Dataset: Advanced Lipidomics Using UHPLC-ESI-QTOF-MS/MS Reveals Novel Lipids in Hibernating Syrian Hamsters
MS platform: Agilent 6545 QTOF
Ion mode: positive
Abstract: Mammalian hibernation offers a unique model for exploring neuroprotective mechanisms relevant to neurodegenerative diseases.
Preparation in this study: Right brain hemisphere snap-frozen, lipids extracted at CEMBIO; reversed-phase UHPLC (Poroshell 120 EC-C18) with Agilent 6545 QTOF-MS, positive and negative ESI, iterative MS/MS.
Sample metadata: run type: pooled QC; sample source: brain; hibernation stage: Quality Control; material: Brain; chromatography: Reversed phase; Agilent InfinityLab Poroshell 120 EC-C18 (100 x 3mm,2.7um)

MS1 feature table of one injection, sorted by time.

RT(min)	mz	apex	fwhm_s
2.87	632.269	1.0e3	4
2.87	1025.554	9.9e2	4
2.87	609.249	9.3e2	6
2.87	463.312	8.3e2	6
2.87	210.113	7.3e2	86
2.91	552.306	7.3e3	5
2.91	548.296	6.8e3	6
2.91	570.278	3.7e3	6
2.91	493.341	2.2e3	5
2.91	592.259	1.8e3	6
2.91	715.489	1.5e3	4
2.91	674.462	1.2e3	4
2.91	674.262	7.8e2	5
2.92	574.287	3.5e3	5
2.92	435.285	3.2e3	5
2.92	315.254	1.2e3	5
2.92	508.304	9.9e2	8
2.92	304.263	9.4e2	4
2.94	331.284	8.2e2	5
2.94	604.361	7.5e2	7
2.96	403.285	3.4e3	5
2.96	454.347	2.1e3	112
2.96	441.241	2.0e3	5
2.96	311.237	1.3e3	5
2.97	391.304	1.9e3	6
2.97	385.379	1.7e3	45
2.97	309.289	1.0e3	6
2.99	427.378	1.4e3	6
3.01	435.333	7.9e3	5
3.01	548.371	4.1e3	6
3.01	461.360	3.0e3	6
3.01	457.318	2.2e3	12
3.01	660.423	1.7e3	5
3.02	552.329	1.5e3	6
3.02	343.263	1.5e3	6
3.02	445.637	9.7e2	7
3.02	760.579	9.5e2	6
3.04	510.355	7.6e3	5
3.04	482.361	1.7e3	5
3.04	385.271	1.1e3	11
